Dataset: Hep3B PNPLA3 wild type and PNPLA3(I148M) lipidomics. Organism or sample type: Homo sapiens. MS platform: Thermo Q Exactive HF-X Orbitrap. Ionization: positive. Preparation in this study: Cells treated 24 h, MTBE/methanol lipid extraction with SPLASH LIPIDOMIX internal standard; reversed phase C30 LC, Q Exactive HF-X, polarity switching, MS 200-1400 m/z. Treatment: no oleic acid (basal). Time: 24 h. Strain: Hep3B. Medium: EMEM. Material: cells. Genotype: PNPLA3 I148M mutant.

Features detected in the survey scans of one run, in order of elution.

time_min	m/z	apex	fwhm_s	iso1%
15.13	1090.7597	1.2e6	7	74
15.13	1228.0075	1.0e6	6	77
15.13	679.4816	8.7e5	10	-
15.13	275.2773	6.0e5	63	-
15.13	666.5068	5.1e5	16	-
15.14	1233.0939	3.0e6	6	91
15.14	621.5450	1.6e6	7	51
15.14	265.2525	8.3e5	7	-
15.14	367.3204	6.7e5	6	-
15.16	1238.0494	6.7e6	5	87
15.16	659.5008	5.8e6	6	43
15.16	1254.0221	7.8e5	6	65
15.17	1264.0620	3.4e6	5	58
15.17	274.2738	3.0e6	330	-
15.17	802.6772	1.3e6	15	25
15.17	1259.1083	1.0e6	5	106
15.17	1257.0967	5.2e5	5	111
15.19	770.6497	1.7e6	7	53
15.19	217.1046	6.7e5	33	-
15.19	752.6387	5.2e5	8	36
15.19	1284.1133	5.2e5	4	-
15.20	645.5454	5.9e6	5	48
15.20	1288.0651	2.2e6	5	114
15.20	1262.0496	2.1e6	7	94
15.20	361.2735	1.9e6	5	30
15.20	287.2367	8.8e5	5	-
15.20	214.3838	5.2e5	13	-
15.22	798.6002	4.7e6	7	54
15.22	1312.0650	2.3e6	5	76
15.22	972.7346	2.2e6	7	62
15.22	227.0702	1.5e6	294	-
15.22	668.6170	1.2e6	63	-
15.22	627.5340	1.1e6	5	36
15.22	512.4156	1.0e6	309	-
15.22	890.6634	1.0e6	20	61
15.22	290.2688	6.7e5	53	-
15.22	718.5959	5.1e5	4	59
15.23	846.6372	1.5e6	19	68
15.23	837.6185	1.2e6	9	-
15.23	311.2578	8.2e5	11	-
15.25	824.6151	5.2e6	8	52
15.25	730.5744	2.1e6	9	45
15.25	552.5713	1.8e6	7	43
15.25	689.5870	1.2e6	10	-
15.25	1070.7017	5.3e5	7	57
15.26	826.6783	3.9e6	7	55
15.26	808.6661	1.4e6	7	65
15.28	646.6118	5.9e5	7	45
15.30	688.5873	2.1e6	8	-
15.30	693.5436	2.1e6	6	54
15.30	825.6865	1.6e6	22	-
15.30	988.7298	9.4e5	7	59
15.31	709.5175	9.4e5	7	52
15.31	707.4913	6.8e5	33	-
15.33	828.6474	2.7e6	30	50
15.33	822.5998	1.7e6	8	48
15.33	1027.9123	1.3e6	38	-
15.33	804.6382	9.3e5	31	-
15.34	707.6058	2.0e6	198	-
15.34	1485.9512	6.2e5	6	76
15.36	795.6361	5.9e5	19	52
15.38	749.6067	9.9e5	6	55
15.38	744.6481	8.6e5	6	-
15.39	670.5461	5.2e5	10	-
15.42	1134.7872	3.5e6	6	76
15.42	664.5877	9.1e5	10	-
15.42	1156.7694	6.4e5	7	84
15.44	946.7188	2.4e6	6	65
15.44	866.6630	1.8e6	37	-
15.44	796.6669	8.5e5	6	63
15.44	1151.8142	7.7e5	6	66
15.44	1282.8716	5.7e5	6	84
15.44	818.6466	5.6e5	6	41
15.44	1342.8941	5.0e5	7	74
15.45	642.5793	5.6e6	6	44
15.45	620.5976	5.5e6	6	42
15.45	602.5870	4.5e6	7	44
15.45	1265.8456	2.8e6	6	70
15.45	664.6353	1.8e6	6	-
15.45	1325.8672	8.4e5	8	84
15.45	658.5540	5.1e5	7	48
15.45	1287.8272	5.0e5	6	85
15.47	634.6133	7.6e5	7	41
15.47	656.5949	5.2e5	6	-
15.50	578.5872	3.7e6	7	45
15.50	892.6519	1.6e6	7	51
15.50	867.6666	1.0e6	31	-
15.50	600.5705	7.9e5	7	53
15.50	622.6265	5.8e5	6	45
15.51	616.5638	5.2e6	6	43
15.51	723.6016	4.7e6	77	-
15.51	643.5271	3.3e6	6	41
15.51	772.6200	1.5e6	29	-
15.51	638.6190	1.2e6	6	41
15.51	647.4587	1.2e6	11	53
15.51	605.5117	6.9e5	6	50
15.51	798.6368	5.7e5	49	-
15.53	576.5713	6.6e6	6	41
15.53	594.5818	5.9e6	6	43
15.53	933.2698	2.2e6	8	85
15.53	638.5720	2.1e6	6	-
15.53	659.5019	1.0e6	6	40
15.53	632.5370	6.2e5	6	41
15.56	1028.9163	1.0e6	34	-
15.58	1005.8564	1.2e6	159	66
15.58	760.6924	6.2e5	30	-
15.59	874.6303	1.4e6	7	56
15.62	684.5689	2.9e6	6	41
15.62	1314.2015	2.6e6	5	96
15.62	972.7343	2.1e6	6	58
15.62	713.6656	1.7e6	12	53
15.62	610.5912	1.2e6	5	48
15.62	1054.7069	9.0e5	6	64
15.62	771.6377	7.5e5	7	-
15.62	742.6821	6.8e5	8	-
15.64	669.6290	5.7e6	12	49
15.64	686.6560	4.4e6	11	48
15.64	649.6602	2.2e6	10	44
15.64	822.6361	2.0e6	20	54
15.64	652.6214	7.4e5	6	53
15.64	704.6637	6.2e5	6	-
15.65	792.6708	4.9e6	6	54
15.65	608.5977	6.6e5	6	56
15.67	832.6625	6.0e6	7	57
15.67	594.5816	5.5e6	6	44
15.67	576.5711	5.4e6	6	43
15.67	848.6529	4.6e6	22	57
15.67	638.6198	1.6e6	6	43
15.67	1262.1689	7.9e5	4	80
15.67	802.6802	7.2e5	16	-
15.67	729.6907	6.5e5	9	-
15.67	730.6903	6.2e5	9	-
15.68	616.5635	5.0e6	5	45
15.68	691.6095	8.5e5	21	-
15.68	688.6627	5.2e5	11	-
15.70	386.3415	5.8e5	13	-
15.71	798.5992	7.2e5	7	-
15.71	807.9297	5.2e5	14	-
15.73	821.6499	1.2e6	17	-
15.73	820.5151	9.9e5	12	-
15.74	748.6210	3.9e6	23	45
15.74	903.6527	9.4e5	13	67
15.74	897.6360	5.7e5	15	60
15.76	857.7209	6.0e5	10	-
15.77	939.8471	1.3e6	9	68
15.77	631.5271	1.1e6	12	-
15.77	796.5834	6.5e5	9	54
15.77	971.6408	6.3e5	14	51
15.77	214.3785	5.6e5	5	-
15.77	917.6823	5.3e5	14	-
15.79	800.6160	4.1e6	12	48
15.79	826.6778	9.1e5	6	83
15.79	633.5806	8.4e5	7	30
15.80	629.6058	1.2e6	6	-
15.80	626.5720	8.0e5	11	-
15.80	819.6929	7.4e5	13	-
15.82	848.6154	3.6e6	6	61
15.82	1355.8778	1.5e6	6	90
15.82	775.6411	1.1e6	28	-
15.82	214.3816	6.8e5	24	-
15.82	313.2735	6.7e5	7	-
15.82	795.6736	5.8e5	11	53
15.82	626.6069	5.3e5	7	-
15.83	1122.7869	4.7e6	7	65
15.83	664.6350	4.3e6	6	-
15.83	664.5874	3.2e6	6	-
15.83	748.5841	2.3e6	7	39
15.83	658.5528	1.8e6	6	49
15.83	1262.1703	1.3e6	4	74
15.83	657.5435	1.0e6	6	-
15.83	1139.8134	9.5e5	7	61
15.83	806.9354	9.4e5	12	-
15.83	916.6776	9.1e5	15	-
15.83	584.5758	7.8e5	5	-
15.83	647.5606	6.5e5	6	52
15.83	1289.1290	6.3e5	4	120
15.83	600.5563	6.0e5	5	-
15.83	1456.2590	5.4e5	6	-
15.85	669.5431	2.9e6	6	43
15.85	690.6031	1.3e6	6	-
15.85	1225.1010	1.2e6	4	81
15.85	605.5115	1.1e6	6	43
15.85	652.5883	9.7e5	7	48
15.85	685.5163	9.5e5	5	58
15.85	1144.7688	6.8e5	7	84
15.85	426.3191	5.7e5	15	-
15.85	262.2530	5.1e5	6	-
15.86	774.6378	1.9e6	27	-
15.86	695.5590	6.8e5	7	51
15.86	828.7022	5.6e5	4	-
15.86	823.6310	5.6e5	4	-
15.88	1178.8133	7.8e5	5	64
15.88	341.3049	6.1e5	8	-
15.90	716.6190	7.2e5	7	-
15.90	721.5764	7.0e5	4	38
15.92	872.6135	5.3e5	6	66
15.95	819.6537	7.5e5	25	-
15.96	824.6525	4.2e6	18	47
15.96	876.6463	6.3e5	9	-
15.96	877.6435	6.1e5	10	78
